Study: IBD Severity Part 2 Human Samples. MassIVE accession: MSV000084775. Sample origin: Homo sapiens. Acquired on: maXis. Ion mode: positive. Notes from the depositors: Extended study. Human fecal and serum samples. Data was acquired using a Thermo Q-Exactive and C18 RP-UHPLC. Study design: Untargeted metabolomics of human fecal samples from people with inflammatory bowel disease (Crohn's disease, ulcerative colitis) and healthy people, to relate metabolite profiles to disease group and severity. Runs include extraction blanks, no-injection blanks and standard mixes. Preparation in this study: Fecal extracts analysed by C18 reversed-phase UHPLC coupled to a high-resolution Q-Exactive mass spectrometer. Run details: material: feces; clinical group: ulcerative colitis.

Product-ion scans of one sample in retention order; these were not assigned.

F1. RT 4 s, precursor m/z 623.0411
moz 331.9548, intensity 7 | moz 351.9582, intensity 4 | moz 393.9710, intensity 12 | moz 413.9766, intensity 11 | moz 415.9740, intensity 13 | moz 455.9858, intensity 13 | moz 457.9871, intensity 7 | moz 475.9945, intensity 19 | moz 477.9902, intensity 29 | moz 478.9915, intensity 6 |
moz 540.0060, intensity 86 | moz 541.0089, intensity 8 | moz 558.0177, intensity 26 | moz 623.0319, intensity 100

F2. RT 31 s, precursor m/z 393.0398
moz 138.9693, intensity 9 | moz 156.9804, intensity 100 | moz 174.9913, intensity 71 | moz 175.9929, intensity 5 | moz 193.0026, intensity 45 | moz 275.0103, intensity 9

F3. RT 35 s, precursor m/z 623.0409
moz 289.9442, intensity 5 | moz 331.9545, intensity 6 | moz 351.9612, intensity 4 | moz 393.9720, intensity 9 | moz 413.9736, intensity 11 | moz 415.9705, intensity 8 | moz 455.9883, intensity 10 | moz 475.9942, intensity 13 | moz 477.9920, intensity 29 | moz 540.0054, intensity 78 |
moz 541.0111, intensity 9 | moz 558.0173, intensity 27 | moz 623.0333, intensity 100

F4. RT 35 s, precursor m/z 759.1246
moz 121.0653, intensity 24 | moz 122.0684, intensity 7 | moz 138.0914, intensity 15 | moz 139.0938, intensity 4 | moz 622.0297, intensity 100 | moz 623.0309, intensity 12

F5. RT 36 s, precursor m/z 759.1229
moz 121.0648, intensity 35 | moz 138.0906, intensity 18 | moz 622.0283, intensity 100 | moz 623.0320, intensity 22 | moz 624.0397, intensity 4

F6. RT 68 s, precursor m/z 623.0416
moz 331.9492, intensity 9 | moz 351.9613, intensity 5 | moz 353.9551, intensity 5 | moz 393.9724, intensity 17 | moz 413.9755, intensity 9 | moz 415.9723, intensity 11 | moz 455.9873, intensity 16 | moz 457.9837, intensity 7 | moz 475.9927, intensity 18 | moz 477.9893, intensity 35 |
moz 540.0059, intensity 100 | moz 541.0071, intensity 11 | moz 558.0142, intensity 26 | moz 559.0193, intensity 4

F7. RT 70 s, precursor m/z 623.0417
moz 289.9462, intensity 5 | moz 331.9526, intensity 9 | moz 333.9534, intensity 6 | moz 393.9694, intensity 16 | moz 413.9731, intensity 16 | moz 415.9733, intensity 12 | moz 416.9707, intensity 5 | moz 455.9875, intensity 22 | moz 475.9915, intensity 18 | moz 477.9903, intensity 44 |
moz 478.9829, intensity 6 | moz 540.0059, intensity 100 | moz 541.0067, intensity 8 | moz 558.0151, intensity 34

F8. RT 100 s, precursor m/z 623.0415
moz 125.9911, intensity 6 | moz 331.9529, intensity 9 | moz 351.9619, intensity 8 | moz 393.9722, intensity 21 | moz 395.9665, intensity 5 | moz 413.9776, intensity 10 | moz 415.9739, intensity 14 | moz 455.9880, intensity 13 | moz 475.9926, intensity 20 | moz 477.9912, intensity 38 |
moz 478.9894, intensity 6 | moz 540.0060, intensity 100 | moz 541.0128, intensity 7 | moz 558.0162, intensity 31

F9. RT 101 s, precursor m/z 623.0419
moz 289.9435, intensity 3 | moz 331.9527, intensity 7 | moz 393.9706, intensity 9 | moz 413.9763, intensity 8 | moz 415.9721, intensity 11 | moz 455.9865, intensity 14 | moz 457.9872, intensity 6 | moz 475.9931, intensity 11 | moz 477.9893, intensity 25 | moz 478.9900, intensity 6 |
moz 540.0057, intensity 80 | moz 541.0106, intensity 10 | moz 558.0151, intensity 23 | moz 623.0330, intensity 100

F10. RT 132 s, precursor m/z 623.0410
moz 289.9435, intensity 5 | moz 331.9538, intensity 9 | moz 351.9608, intensity 4 | moz 393.9712, intensity 17 | moz 413.9741, intensity 9 | moz 415.9740, intensity 14 | moz 455.9852, intensity 19 | moz 475.9956, intensity 18 | moz 477.9903, intensity 35 | moz 540.0067, intensity 100 |
moz 541.0049, intensity 10 | moz 558.0174, intensity 32

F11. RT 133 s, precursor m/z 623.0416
moz 289.9428, intensity 8 | moz 331.9524, intensity 10 | moz 351.9663, intensity 5 | moz 393.9710, intensity 14 | moz 395.9682, intensity 7 | moz 413.9792, intensity 12 | moz 415.9752, intensity 14 | moz 455.9894, intensity 17 | moz 475.9927, intensity 14 | moz 477.9891, intensity 41 |
moz 478.9769, intensity 5 | moz 540.0059, intensity 100 | moz 541.0110, intensity 12 | moz 558.0189, intensity 29

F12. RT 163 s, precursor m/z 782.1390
moz 144.0807, intensity 100 | moz 145.0827, intensity 10 | moz 157.0836, intensity 8 | moz 161.1070, intensity 28 | moz 162.1133, intensity 2 | moz 622.0281, intensity 12 | moz 623.0353, intensity 4 | moz 624.0156, intensity 3

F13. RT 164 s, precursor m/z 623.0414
moz 125.9919, intensity 5 | moz 331.9551, intensity 7 | moz 351.9604, intensity 7 | moz 353.9571, intensity 5 | moz 393.9706, intensity 20 | moz 413.9765, intensity 10 | moz 415.9727, intensity 13 | moz 455.9896, intensity 18 | moz 457.9844, intensity 7 | moz 475.9930, intensity 15 |
moz 477.9882, intensity 34 | moz 540.0060, intensity 100 | moz 541.0054, intensity 11 | moz 558.0176, intensity 29

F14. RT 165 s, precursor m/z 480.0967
moz 88.0419, intensity 5 | moz 103.0400, intensity 4 | moz 185.0117, intensity 4 | moz 217.0247, intensity 100 | moz 218.0287, intensity 13 | moz 219.0238, intensity 4 | moz 269.0220, intensity 4 | moz 273.0286, intensity 4 | moz 304.0549, intensity 19 | moz 404.3490, intensity 3

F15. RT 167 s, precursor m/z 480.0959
moz 217.0236, intensity 100 | moz 218.0272, intensity 8 | moz 219.0195, intensity 11 | moz 248.1015, intensity 3 | moz 304.0562, intensity 34 | moz 305.0596, intensity 3 | moz 309.9091, intensity 4 | moz 358.8293, intensity 4

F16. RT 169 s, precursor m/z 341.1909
moz 150.0907, intensity 11 | moz 160.0749, intensity 41 | moz 172.0755, intensity 27 | moz 173.0835, intensity 10 | moz 174.0908, intensity 11 | moz 182.1177, intensity 11 | moz 184.0747, intensity 14 | moz 186.0909, intensity 11 | moz 198.0908, intensity 22 | moz 226.1224, intensity 25 |
moz 253.1342, intensity 19 | moz 295.1436, intensity 11 | moz 323.1736, intensity 10 | moz 341.1862, intensity 100

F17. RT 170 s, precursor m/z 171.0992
moz 68.0487, intensity 10 | moz 80.9930, intensity 10 | moz 82.0648, intensity 13 | moz 84.9597, intensity 14 | moz 115.0527, intensity 9 | moz 117.0560, intensity 34 | moz 118.0658, intensity 36 | moz 130.0641, intensity 26 | moz 145.0524, intensity 28 | moz 146.0602, intensity 67 |
moz 158.0596, intensity 28 | moz 159.0657, intensity 11 | moz 160.0757, intensity 100 | moz 161.0798, intensity 14

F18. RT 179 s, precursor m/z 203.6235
moz 65.0388, intensity 6 | moz 70.0652, intensity 43 | moz 84.0808, intensity 89 | moz 85.0826, intensity 5 | moz 86.0967, intensity 4 | moz 91.0542, intensity 100 | moz 92.0580, intensity 9 | moz 110.0959, intensity 31 | moz 115.0527, intensity 4 | moz 116.0700, intensity 15 |
moz 117.0699, intensity 20 | moz 127.1225, intensity 3 | moz 142.0867, intensity 5 | moz 173.1295, intensity 4

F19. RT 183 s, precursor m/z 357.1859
moz 86.0961, intensity 4 | moz 96.0802, intensity 4 | moz 107.0815, intensity 4 | moz 108.0814, intensity 10 | moz 110.0964, intensity 4 | moz 150.0907, intensity 12 | moz 152.1067, intensity 30 | moz 176.0699, intensity 12 | moz 202.0520, intensity 4 | moz 206.0807, intensity 5 |
moz 242.1161, intensity 9 | moz 269.1256, intensity 5 | moz 339.1712, intensity 10 | moz 357.1808, intensity 100

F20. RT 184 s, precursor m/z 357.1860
moz 70.0647, intensity 7 | moz 82.0646, intensity 8 | moz 108.0799, intensity 9 | moz 134.0967, intensity 6 | moz 150.0917, intensity 15 | moz 152.1075, intensity 39 | moz 160.0773, intensity 7 | moz 176.0702, intensity 19 | moz 188.0723, intensity 8 | moz 190.0860, intensity 6 |
moz 202.0862, intensity 6 | moz 242.1176, intensity 10 | moz 339.1704, intensity 8 | moz 357.1810, intensity 100

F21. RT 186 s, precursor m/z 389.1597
moz 70.0654, intensity 9 | moz 102.0563, intensity 8 | moz 110.0716, intensity 14 | moz 129.1022, intensity 10 | moz 136.1123, intensity 100 | moz 137.1146, intensity 12 | moz 158.9250, intensity 5 | moz 167.0750, intensity 7 | moz 172.0763, intensity 5 | moz 247.9438, intensity 6 |
moz 281.0911, intensity 7 | moz 371.1444, intensity 15 | moz 372.1408, intensity 6 | moz 374.1703, intensity 5

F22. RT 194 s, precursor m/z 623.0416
moz 289.9442, intensity 6 | moz 331.9546, intensity 7 | moz 351.9635, intensity 6 | moz 393.9709, intensity 19 | moz 413.9768, intensity 13 | moz 415.9756, intensity 10 | moz 455.9916, intensity 18 | moz 457.9813, intensity 7 | moz 475.9950, intensity 19 | moz 476.9959, intensity 5 |
moz 477.9924, intensity 38 | moz 540.0054, intensity 100 | moz 541.0110, intensity 11 | moz 558.0159, intensity 36

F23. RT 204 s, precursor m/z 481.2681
moz 86.0976, intensity 100 | moz 110.0705, intensity 59 | moz 136.0742, intensity 85 | moz 144.0454, intensity 48 | moz 162.9166, intensity 43 | moz 183.1217, intensity 39 | moz 205.1096, intensity 39 | moz 211.0378, intensity 42 | moz 215.1412, intensity 43

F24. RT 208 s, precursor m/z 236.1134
moz 82.0641, intensity 16 | moz 108.0816, intensity 48 | moz 135.0672, intensity 15 | moz 171.0959, intensity 100 | moz 182.1055, intensity 33 | moz 196.1032, intensity 40 | moz 197.0893, intensity 26 | moz 198.0909, intensity 22 | moz 209.0967, intensity 29 | moz 212.0720, intensity 20 |
moz 214.0852, intensity 16 | moz 224.0734, intensity 19 | moz 226.0882, intensity 40 | moz 227.0937, intensity 31

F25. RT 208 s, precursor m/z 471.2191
moz 81.0694, intensity 5 | moz 108.0813, intensity 8 | moz 122.0971, intensity 5 | moz 244.0984, intensity 5 | moz 325.1952, intensity 14 | moz 349.1966, intensity 11 | moz 367.2037, intensity 62 | moz 368.2030, intensity 19 | moz 373.1982, intensity 5 | moz 391.2047, intensity 22 |
moz 409.2124, intensity 59 | moz 410.2133, intensity 27 | moz 454.2074, intensity 8 | moz 471.2126, intensity 100

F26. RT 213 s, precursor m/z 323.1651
moz 81.0559, intensity 3 | moz 81.0713, intensity 4 | moz 96.0822, intensity 9 | moz 106.0629, intensity 4 | moz 122.0608, intensity 4 | moz 124.0752, intensity 42 | moz 136.0756, intensity 100 | moz 137.0779, intensity 8 | moz 164.0704, intensity 96 | moz 165.0727, intensity 15 |
moz 182.0822, intensity 9 | moz 187.0083, intensity 4 | moz 217.1298, intensity 4 | moz 244.1023, intensity 3

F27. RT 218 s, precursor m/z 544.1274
moz 92.0494, intensity 10 | moz 122.0597, intensity 15 | moz 123.0621, intensity 1 | moz 138.0543, intensity 2 | moz 140.0704, intensity 1 | moz 152.0701, intensity 40 | moz 153.0752, intensity 4 | moz 184.0428, intensity 26 | moz 185.0500, intensity 5 | moz 334.0983, intensity 2 |
moz 335.1089, intensity 6 | moz 368.0872, intensity 100 | moz 369.0898, intensity 23 | moz 370.0880, intensity 5

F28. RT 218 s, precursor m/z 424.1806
moz 90.9784, intensity 5 | moz 154.0616, intensity 14 | moz 157.0614, intensity 8 | moz 182.0922, intensity 100 | moz 183.0966, intensity 8 | moz 200.0702, intensity 6 | moz 209.0808, intensity 3 | moz 210.0876, intensity 4 | moz 226.9109, intensity 4 | moz 228.0991, intensity 46 |
moz 229.1051, intensity 5 | moz 424.1778, intensity 29

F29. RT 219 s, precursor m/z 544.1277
moz 92.0495, intensity 11 | moz 122.0595, intensity 11 | moz 138.0551, intensity 2 | moz 152.0705, intensity 46 | moz 153.0736, intensity 4 | moz 184.0428, intensity 28 | moz 185.0498, intensity 7 | moz 186.0374, intensity 2 | moz 334.1020, intensity 2 | moz 335.1093, intensity 6 |
moz 368.0877, intensity 100 | moz 369.0890, intensity 17 | moz 370.0861, intensity 8 | moz 544.1235, intensity 4

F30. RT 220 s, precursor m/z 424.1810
moz 86.0961, intensity 5 | moz 111.0533, intensity 6 | moz 136.0739, intensity 5 | moz 154.0626, intensity 12 | moz 157.0598, intensity 4 | moz 182.0921, intensity 100 | moz 200.0683, intensity 6 | moz 214.9229, intensity 6 | moz 228.0996, intensity 40 | moz 229.1026, intensity 7 |
moz 231.1109, intensity 5 | moz 298.8101, intensity 6 | moz 326.8756, intensity 5 | moz 424.1776, intensity 27
